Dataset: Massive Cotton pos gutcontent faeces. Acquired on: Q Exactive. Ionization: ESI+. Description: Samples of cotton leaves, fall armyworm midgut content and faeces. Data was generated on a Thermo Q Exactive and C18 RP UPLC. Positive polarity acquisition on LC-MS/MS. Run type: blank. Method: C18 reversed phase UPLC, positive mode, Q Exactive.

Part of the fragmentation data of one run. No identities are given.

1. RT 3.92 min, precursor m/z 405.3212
# big peaks (over 30%)
151.0242, 169.0347, 405.3216
# mid-size peaks (5 to 30%)
135.0294
# small peaks (up to 5%)
171.0140, 387.3101

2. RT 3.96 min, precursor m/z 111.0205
# big peaks (over 30%)
88.0048
# mid-size peaks (5 to 30%)
56.9654, 78.9996, 97.0100
# small peaks (up to 5%)
55.0549, 69.0454, 69.9836, 79.0184, 83.0609, 94.0653

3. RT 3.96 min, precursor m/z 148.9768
# big peaks (over 30%)
84.9601, 121.0288
# mid-size peaks (5 to 30%)
55.0491, 60.9566, 97.0528

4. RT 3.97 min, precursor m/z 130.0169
# big peaks (over 30%)
78.9976, 97.0081, 120.0238
# mid-size peaks (5 to 30%)
68.9527, 102.0134
# small peaks (up to 5%)
60.9872, 74.0971, 88.0763, 88.9530, 88.9908, 102.0225, 125.0028, 130.0170

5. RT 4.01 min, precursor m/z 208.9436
# big peaks (over 30%)
72.0450, 173.0740, 192.0686, 203.9384, 208.9440
# mid-size peaks (5 to 30%)
120.0477, 138.0579, 150.0219, 164.0735, 167.9171, 184.9690, 185.9279, 185.9690, 191.0847

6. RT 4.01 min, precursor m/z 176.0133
# big peaks (over 30%)
106.9923, 125.0027, 158.0029
# mid-size peaks (5 to 30%)
78.9976, 97.0080, 176.0135
# small peaks (up to 5%)
116.9766, 122.0196, 130.0170, 148.0183, 157.9742

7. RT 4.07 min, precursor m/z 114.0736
# big peaks (over 30%)
72.9378, 73.0475, 91.0579
# mid-size peaks (5 to 30%)
90.9482
# small peaks (up to 5%)
79.0547, 96.0813, 108.9585

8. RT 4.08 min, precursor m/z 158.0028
# big peaks (over 30%)
106.9923, 111.9687, 125.0028
# mid-size peaks (5 to 30%)
70.9424, 78.9976, 95.9739, 97.0081, 129.9792, 139.9632
# small peaks (up to 5%)
56.9654, 63.0028, 88.9529, 158.0029

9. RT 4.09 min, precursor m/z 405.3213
# big peaks (over 30%)
151.0243, 169.0347, 405.3215
# small peaks (up to 5%)
135.0294, 153.0394, 171.0139, 387.3105

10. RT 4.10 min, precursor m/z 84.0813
# big peaks (over 30%)
56.0501, 84.0814
# mid-size peaks (5 to 30%)
53.0029, 79.1066

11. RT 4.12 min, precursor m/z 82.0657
# big peaks (over 30%)
53.0029, 62.0245, 71.0297
# mid-size peaks (5 to 30%)
53.9981, 67.9899, 82.0656
# small peaks (up to 5%)
55.0549, 56.9655, 78.0093, 80.0349

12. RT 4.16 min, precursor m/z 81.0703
# big peaks (over 30%)
79.0548, 81.0705
# mid-size peaks (5 to 30%)
53.0393
# small peaks (up to 5%)
65.0392, 66.0470

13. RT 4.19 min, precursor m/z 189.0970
# big peaks (over 30%)
86.9932, 105.0037, 147.0502
# mid-size peaks (5 to 30%)
68.9827, 121.9729, 123.0141, 165.0608
# small peaks (up to 5%)
87.9940, 106.0043, 118.9495, 129.0204, 129.0400, 148.0516, 165.9625

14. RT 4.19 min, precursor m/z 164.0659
# big peaks (over 30%)
122.0195
# mid-size peaks (5 to 30%)
84.9603, 85.9637, 104.0091, 116.9520, 117.9597, 118.9677, 119.9755
# small peaks (up to 5%)
101.9646, 134.9624, 135.9455, 146.0298

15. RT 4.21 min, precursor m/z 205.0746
# big peaks (over 30%)
84.9603
# mid-size peaks (5 to 30%)
74.9534, 90.9482, 102.9706, 118.9429, 136.9532, 163.0278, 187.0816
# small peaks (up to 5%)
145.0172, 186.9654

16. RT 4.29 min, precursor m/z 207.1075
# big peaks (over 30%)
86.9932, 105.0036, 147.0502
# mid-size peaks (5 to 30%)
68.9828, 84.9601, 118.9427, 123.0138, 129.0398, 136.9529, 165.0607, 189.0971
# small peaks (up to 5%)
83.0859, 95.0859, 164.9080

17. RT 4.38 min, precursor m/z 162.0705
# big peaks (over 30%)
84.9603
# mid-size peaks (5 to 30%)
97.0081, 102.9706, 114.9566, 116.9722, 117.9800, 120.0238, 125.9864, 143.9968
# small peaks (up to 5%)
98.9617, 102.0135, 115.9644, 132.9670, 144.1386

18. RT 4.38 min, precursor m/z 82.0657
# big peaks (over 30%)
53.0029
# mid-size peaks (5 to 30%)
53.9982, 67.9900, 80.0581, 82.0658
# small peaks (up to 5%)
50.0301, 50.0770, 61.0130

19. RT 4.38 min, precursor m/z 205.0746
# big peaks (over 30%)
84.9602
# mid-size peaks (5 to 30%)
90.9482, 102.9706, 118.9429, 136.9533, 163.0278
# small peaks (up to 5%)
74.9534, 145.0172, 187.0815

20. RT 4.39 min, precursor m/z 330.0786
# big peaks (over 30%)
90.9482, 102.9481, 130.9792, 174.0337, 183.9123, 209.9642
# mid-size peaks (5 to 30%)
131.9869, 145.9659, 148.9895, 168.9250, 169.9329, 208.9559, 226.9667, 288.0314

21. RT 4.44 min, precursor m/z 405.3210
# big peaks (over 30%)
151.0242, 169.0347, 405.3215
# small peaks (up to 5%)
171.0142, 171.0316, 387.3082

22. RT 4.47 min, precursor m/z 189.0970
# big peaks (over 30%)
86.9933, 105.0037, 147.0503
# mid-size peaks (5 to 30%)
68.9828, 123.0141, 165.0608
# small peaks (up to 5%)
121.9729, 129.0402

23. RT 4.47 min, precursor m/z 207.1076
# big peaks (over 30%)
86.9933, 105.0037, 147.0503
# mid-size peaks (5 to 30%)
68.9828, 84.9602, 118.9428, 123.0140, 129.0398, 136.9531, 165.0608
# small peaks (up to 5%)
83.0860, 164.9079, 189.0971

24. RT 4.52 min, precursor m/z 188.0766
# big peaks (over 30%)
86.9933, 105.0037, 128.0195, 147.0503
# mid-size peaks (5 to 30%)
68.9828, 84.9603, 100.0248, 110.0091, 113.9640, 123.0141, 129.0400, 141.9589, 146.0300, 165.0609

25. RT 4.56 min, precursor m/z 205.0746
# big peaks (over 30%)
84.9603
# mid-size peaks (5 to 30%)
90.9482, 102.9706, 118.9429, 136.9532, 163.0278, 187.0815
# small peaks (up to 5%)
74.9534, 105.0037, 145.0175

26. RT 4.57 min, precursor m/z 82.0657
# big peaks (over 30%)
53.0029
# mid-size peaks (5 to 30%)
53.9981, 67.9899, 78.0092, 80.0582, 82.0657
# small peaks (up to 5%)
52.0189, 54.0428

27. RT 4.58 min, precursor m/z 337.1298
# big peaks (over 30%)
234.9517
# mid-size peaks (5 to 30%)
173.0258, 191.0364, 219.0319, 219.0544, 236.8778, 252.8740, 252.9612, 254.8882, 291.1247, 295.0099, 295.9272
# small peaks (up to 5%)
144.9581, 273.1144

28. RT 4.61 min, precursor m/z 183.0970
# big peaks (over 30%)
99.0037, 113.9640, 141.9586
# mid-size peaks (5 to 30%)
72.9377, 80.9933, 97.9692, 131.9744, 159.9692
# small peaks (up to 5%)
56.9429, 84.9602, 90.9483, 97.0081, 164.9700

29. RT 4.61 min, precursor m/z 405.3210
# big peaks (over 30%)
151.0242, 169.0347, 405.3214
# small peaks (up to 5%)
135.0298, 387.3116

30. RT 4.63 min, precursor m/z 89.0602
# big peaks (over 30%)
72.0450
# mid-size peaks (5 to 30%)
71.0691, 72.0814
# small peaks (up to 5%)
74.9378
